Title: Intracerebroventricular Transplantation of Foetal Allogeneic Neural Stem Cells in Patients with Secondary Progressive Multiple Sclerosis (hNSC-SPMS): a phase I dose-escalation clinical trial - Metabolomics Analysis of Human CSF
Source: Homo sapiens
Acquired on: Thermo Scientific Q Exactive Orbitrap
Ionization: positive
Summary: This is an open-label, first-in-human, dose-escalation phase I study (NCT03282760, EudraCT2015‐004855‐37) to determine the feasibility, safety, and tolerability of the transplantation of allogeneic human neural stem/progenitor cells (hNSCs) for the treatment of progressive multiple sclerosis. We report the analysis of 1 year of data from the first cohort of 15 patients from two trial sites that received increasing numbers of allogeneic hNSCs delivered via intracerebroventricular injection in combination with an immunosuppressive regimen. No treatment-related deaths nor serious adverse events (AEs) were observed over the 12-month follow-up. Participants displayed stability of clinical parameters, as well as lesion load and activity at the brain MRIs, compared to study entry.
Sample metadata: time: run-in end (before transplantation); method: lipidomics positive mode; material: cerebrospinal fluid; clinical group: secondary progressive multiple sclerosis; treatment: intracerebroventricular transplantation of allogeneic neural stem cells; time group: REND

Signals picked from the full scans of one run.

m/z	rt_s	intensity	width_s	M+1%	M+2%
236.0726	286	7.3e4	33	-	-
475.1644	286	6.5e4	33	-	-
258.1381	286	6.1e4	5	-	-
345.0994	286	5.5e4	36	-	-
247.1140	286	5.5e4	10	-	-
337.0577	286	5.4e4	4	-	-
239.1260	286	5.0e4	33	-	-
321.0803	286	4.7e4	4	-	-
198.0804	286	4.6e4	8	-	-
209.2012	286	4.6e4	160	-	-
199.0391	286	4.4e4	38	-	-
256.1844	286	4.3e4	12	-	-
496.3404	286	4.1e4	5	-	-
201.1085	286	3.7e4	5	-	-
278.1277	286	3.5e4	44	-	-
221.0447	286	3.3e4	14	-	-
213.0567	286	3.1e4	5	-	-
266.1449	286	2.9e4	34	-	-
176.0232	286	2.7e4	46	-	-
259.0966	286	2.3e4	43	-	-
222.0923	286	2.0e4	10	-	-
177.0437	287	2.6e5	7	-	-
181.0286	287	2.5e5	5	-	-
221.1235	287	2.4e5	40	10	14
218.1066	287	1.9e5	7	-	-
165.0511	287	1.9e5	5	-	-
175.0644	287	1.8e5	7	-	-
140.0020	287	1.7e5	7	-	-
161.0661	287	1.7e5	7	-	-
159.0329	287	1.6e5	7	-	-
241.0862	287	1.5e5	7	-	-
237.1376	287	1.5e5	7	-	-
301.0447	287	1.5e5	4	-	-
158.0118	287	1.4e5	7	-	-
263.1344	287	1.4e5	5	-	-
185.0826	287	1.4e5	7	-	-
177.0800	287	1.3e5	7	-	-
225.1086	287	1.2e5	8	-	-
217.1114	287	1.2e5	7	-	-
342.0715	287	1.1e5	5	-	-
140.9859	287	1.1e5	8	-	-
241.0362	287	1.1e5	7	-	-
158.0490	287	1.1e5	7	-	-
326.0938	287	9.8e4	5	-	-
303.0778	287	9.6e4	5	-	-
160.0169	287	9.4e4	7	-	-
180.0455	287	8.9e4	7	-	-
216.0910	287	8.3e4	7	-	-
143.0552	287	8.2e4	7	-	-
279.1119	287	7.9e4	7	-	-
260.0809	287	7.2e4	5	-	-
379.0752	287	7.1e4	5	-	-
241.1229	287	6.6e4	7	-	-
158.9726	287	6.3e4	7	-	-
235.2382	287	6.3e4	7	-	-
179.0479	287	6.3e4	7	-	-
176.9833	287	5.8e4	8	-	-
237.0640	287	5.6e4	5	-	-
261.1553	287	5.4e4	7	-	-
201.0974	287	5.3e4	7	-	-
238.0612	287	5.0e4	7	-	-
360.0440	287	4.5e4	8	-	-
142.0350	287	4.4e4	16	-	-
221.1600	287	4.3e4	5	-	-
179.0766	287	4.1e4	7	-	-
195.0542	287	3.9e4	5	-	-
217.0751	287	3.8e4	5	-	-
156.0334	287	3.8e4	5	-	-
180.9786	287	3.6e4	5	-	-
217.0119	287	2.5e4	38	-	-
236.0427	287	2.2e4	9	-	-
368.4253	287	1.9e4	5	-	-
181.0147	288	2.1e5	5	-	-
178.0501	288	2.1e5	7	-	-
141.9836	288	2.0e5	5	-	-
220.0279	288	1.7e5	7	-	-
161.0145	288	1.4e5	7	-	-
197.0222	288	1.1e5	7	-	-
155.9955	288	1.1e5	7	-	-
183.0101	288	1.0e5	7	-	-
175.9855	288	9.7e4	7	-	-
157.9748	288	8.5e4	7	-	-
140.9958	288	8.5e4	7	-	-
175.0014	288	6.6e4	5	-	-
216.0532	288	6.2e4	7	-	-
202.2280	288	6.0e4	7	-	-
182.0224	288	5.9e4	5	-	-
160.0067	288	5.9e4	7	-	-
204.9939	288	5.0e4	7	-	-
257.9330	288	4.6e4	5	-	-
261.1811	288	4.4e4	7	-	-
157.9911	288	4.0e4	5	-	-
216.0169	288	3.7e4	5	-	-
216.0280	288	3.7e4	5	-	-
240.0280	288	3.2e4	5	-	-
247.1667	290	1.2e5	10	-	-
280.9544	290	5.6e4	5	-	-
146.1653	290	3.9e4	5	-	-
154.1202	291	3.9e4	9	-	-
362.9576	291	3.5e4	7	-	-
233.1495	291	2.1e4	7	-	-
165.1136	291	1.4e4	5	-	-
164.9207	292	6.1e4	9	-	-
415.1516	292	1.5e4	7	-	-
667.1768	293	1.3e4	5	-	-
